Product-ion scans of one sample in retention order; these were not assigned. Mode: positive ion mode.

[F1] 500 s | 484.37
mz,intensity
199.094,17
484.370,999

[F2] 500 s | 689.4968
mz,intensity
68.924,8
71.087,10
89.060,10
107.085,9
213.889,8
233.802,7
250.769,9
267.967,9
689.499,999

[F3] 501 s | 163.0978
mz,intensity
54.035,949
56.050,25
68.050,33
72.938,42
81.045,763
81.070,27
82.053,53
83.061,23
93.070,26
95.061,127
97.076,46
98.072,21
107.061,23
107.086,81
108.056,21
110.071,29
113.964,144
119.061,24
120.056,45
121.064,93
121.076,71
121.101,31
122.071,993
123.080,80
131.974,26
135.044,44
135.067,21
136.087,398
140.082,66
145.028,22
146.071,48
163.098,999

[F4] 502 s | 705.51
mz,intensity
95.086,6
705.511,999

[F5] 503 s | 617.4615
mz,intensity
81.070,15
85.077,19
95.086,12
109.101,9
121.101,6
335.219,12
617.458,999

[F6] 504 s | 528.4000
mz,intensity
63.978,38
89.060,21
243.120,23
528.395,999

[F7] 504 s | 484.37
mz,intensity
63.953,31
63.957,40
89.060,26
199.095,9
484.369,999

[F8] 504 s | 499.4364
mz,intensity
55.055,434
57.034,37
57.071,453
63.917,390
67.055,236
69.034,80
69.071,442
71.086,336
79.055,221
81.070,557
83.086,719
85.102,218
93.070,130
95.086,512
97.065,70
97.102,999
107.086,292
109.102,310
111.081,88
111.117,128
121.101,261
123.117,158
125.096,953
135.117,247
137.132,28
139.112,37
143.107,152
149.132,174
153.127,85
163.148,120
167.143,40
177.164,81
191.179,35
205.195,36
247.242,29
321.315,45

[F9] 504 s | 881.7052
mz,intensity
95.086,6
109.101,6
597.434,26
881.696,999

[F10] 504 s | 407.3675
mz,intensity
67.055,126
69.071,215
81.070,489
83.086,177
93.070,267
95.086,999
105.070,176
107.086,515
109.101,688
119.086,229
121.101,579
123.117,436
133.101,296
135.117,444
137.133,326
145.101,116
147.117,415
149.132,272
159.117,162
161.133,344
163.148,201
173.133,169
175.148,231
177.164,125
187.148,157
189.164,282
191.179,183
201.164,175
203.180,379
205.195,100
215.179,208
217.195,245
229.195,131
243.211,101
269.227,195
407.367,229

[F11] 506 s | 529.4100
mz,intensity
64.154,33
89.060,6
529.407,999

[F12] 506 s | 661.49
mz,intensity
89.060,6
661.485,999

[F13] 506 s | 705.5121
mz,intensity
81.071,13
89.060,6
95.086,7
705.511,999

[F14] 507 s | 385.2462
mz,intensity
57.071,40
71.086,39
77.018,21
102.013,419
118.974,54
160.995,798
231.099,23
273.121,999
274.123,63
385.247,303

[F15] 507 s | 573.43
mz,intensity
66.061,12
89.060,5
287.147,5
573.434,999

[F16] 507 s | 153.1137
mz,intensity
56.050,35
58.066,32
59.061,38
68.050,69
69.045,64
70.066,180
71.061,68
72.045,28
72.081,32
82.066,23
83.061,54
84.056,28
84.081,20
85.077,183
94.066,22
95.061,187
96.081,24
97.077,51
98.072,17
107.086,17
109.077,88
110.072,247
111.056,21
111.080,169
111.092,295
112.087,672
113.108,40
122.072,47
124.087,19
125.082,14
126.103,45
135.092,27
136.087,328
137.107,24
153.114,999

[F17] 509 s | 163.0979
mz,intensity
54.035,954
56.050,24
63.977,68
68.050,26
72.938,24
81.045,774
82.048,21
82.053,36
95.061,130
97.076,50
107.086,36
109.076,20
110.072,45
113.964,82
120.056,40
121.064,91
121.076,69
122.071,999
123.081,72
135.044,44
136.087,422
140.082,60
145.028,26
146.071,39
163.098,991

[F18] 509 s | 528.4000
mz,intensity
57.071,9
89.060,60
243.120,20
528.395,999

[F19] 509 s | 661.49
mz,intensity
71.086,7
89.060,25
133.086,6
661.485,999

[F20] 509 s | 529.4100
mz,intensity
60.045,5
81.070,6
89.060,16
95.086,5
529.407,999

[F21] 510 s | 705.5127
mz,intensity
57.071,7
67.055,14
69.070,7
71.086,5
81.071,19
83.086,6
89.060,8
91.055,5
93.070,8
95.086,16
107.086,14
109.102,7
133.102,8
159.117,7
705.511,999

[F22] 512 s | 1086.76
mz,intensity
1085.755,875
1086.758,999

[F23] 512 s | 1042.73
mz,intensity
1041.729,901
1042.731,999

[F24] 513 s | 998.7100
mz,intensity
997.701,907
998.705,999

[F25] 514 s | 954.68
mz,intensity
953.675,952
954.678,999

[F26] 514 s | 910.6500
mz,intensity
909.649,892
910.652,999

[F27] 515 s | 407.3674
mz,intensity
69.070,237
81.070,662
83.086,169
93.070,305
95.086,999
105.070,173
107.086,647
109.101,830
119.086,291
121.101,744
123.117,505
133.101,382
135.117,525
137.133,436
145.101,119
147.117,469
149.133,399
159.117,180
161.132,420
163.148,271
173.132,174
175.148,256
177.164,167
187.148,161
189.164,368
191.180,153
201.164,205
203.180,445
205.194,106
215.180,214
217.195,287
229.195,122
243.212,112
255.211,120
269.226,189
407.367,297

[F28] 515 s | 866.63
mz,intensity
865.622,841
866.626,999

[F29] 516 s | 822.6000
mz,intensity
96.767,14
822.598,999

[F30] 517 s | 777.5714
mz,intensity
777.570,999

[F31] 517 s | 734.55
mz,intensity
733.543,999
734.547,836

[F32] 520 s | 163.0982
mz,intensity
54.035,952
68.050,33
81.045,731
82.053,32
95.061,114
97.077,51
110.072,28
113.964,51
121.064,100
121.077,52
122.072,999
123.079,56
136.087,421
140.082,35
146.071,31
163.098,881

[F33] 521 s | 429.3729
mz,intensity
57.071,435
67.055,155
69.071,557
71.086,412
81.070,999
83.086,372
85.102,368
93.070,194
95.086,979
97.102,328
105.070,153
107.086,314
109.101,467
111.117,243
121.101,256
123.117,248
133.101,187
135.117,324
137.132,146
145.101,188
147.117,267
149.096,206
149.132,175
157.101,312
159.117,391
161.132,144
163.112,209
165.091,204
173.132,178
175.112,677
211.148,146
229.159,169
311.295,280
393.352,315
411.362,605
429.372,735

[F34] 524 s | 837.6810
mz,intensity
63.977,32
63.981,19
81.070,12
411.274,27
467.298,19
553.407,32
837.671,999

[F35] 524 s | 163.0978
mz,intensity
54.035,875
56.050,22
68.050,36
72.938,23
80.037,30
81.045,705
82.053,41
83.061,27
95.061,126
97.077,47
107.061,23
107.086,32
110.072,24
113.964,82
120.056,34
121.064,83
121.076,57
122.071,978
123.080,65
123.092,20
136.087,484
140.082,51
146.071,43
163.098,999

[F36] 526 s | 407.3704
mz,intensity
57.071,114
69.071,233
81.071,475
83.087,200
89.061,231
93.071,213
95.087,999
105.071,153
107.087,541
109.102,690
119.087,240
121.102,534
123.118,494
133.102,334
135.118,441
137.134,290
145.102,116
147.118,410
149.134,360
151.149,121
159.118,183
161.134,304
163.149,220
173.134,171
175.149,261
177.165,141
187.149,127
189.165,358
191.181,176
201.165,129
203.181,349
215.181,177
217.196,265
229.197,116
269.229,146
407.372,261

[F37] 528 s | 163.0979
mz,intensity
54.035,870
56.050,21
68.050,32
72.938,21
80.037,26
81.045,655
82.053,46
83.061,26
95.061,121
97.076,52
107.061,22
107.086,23
110.072,25
113.964,101
120.056,41
121.064,81
121.076,72
122.071,999
123.079,60
136.087,472
140.082,51
146.071,49
163.098,992

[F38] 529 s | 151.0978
mz,intensity
56.050,36
58.066,18
59.061,20
67.030,82
68.033,27
68.050,136
69.045,136
70.066,29
81.045,37
82.066,59
83.061,109
84.056,62
85.077,27
93.045,40
93.070,15
94.065,22
95.061,45
95.086,16
96.081,15
97.076,51
98.072,13
107.061,33
108.056,21
109.064,29
109.076,155
110.072,521
111.055,17
111.079,619
112.083,20
122.071,54
123.092,41
124.087,177
133.076,18
134.071,123
135.092,39
151.098,999

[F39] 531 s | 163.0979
mz,intensity
54.035,818
56.050,24
68.050,32
72.938,20
80.037,30
81.045,595
82.053,32
83.061,26
95.061,118
97.076,62
107.061,28
109.076,27
110.072,34
113.964,106
120.056,38
121.064,71
121.076,59
122.071,912
123.080,68
131.974,19
136.087,500
137.090,21
140.082,42
146.071,52
163.098,999

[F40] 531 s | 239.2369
mz,intensity
55.055,180
57.071,999
67.055,409
69.070,269
71.086,575
72.089,21
81.070,506
83.086,328
85.065,48
85.102,253
89.060,105
95.086,800
97.102,137
99.081,24
109.101,264
123.117,63

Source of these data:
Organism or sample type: Euphorbiaceae
Acquired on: Q-Exactive Plus
Preparation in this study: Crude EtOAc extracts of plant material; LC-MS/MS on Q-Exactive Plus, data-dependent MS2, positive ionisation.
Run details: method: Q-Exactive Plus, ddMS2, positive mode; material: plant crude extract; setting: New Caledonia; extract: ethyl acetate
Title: New Caledonian Euphorbiaceae part2
MassIVE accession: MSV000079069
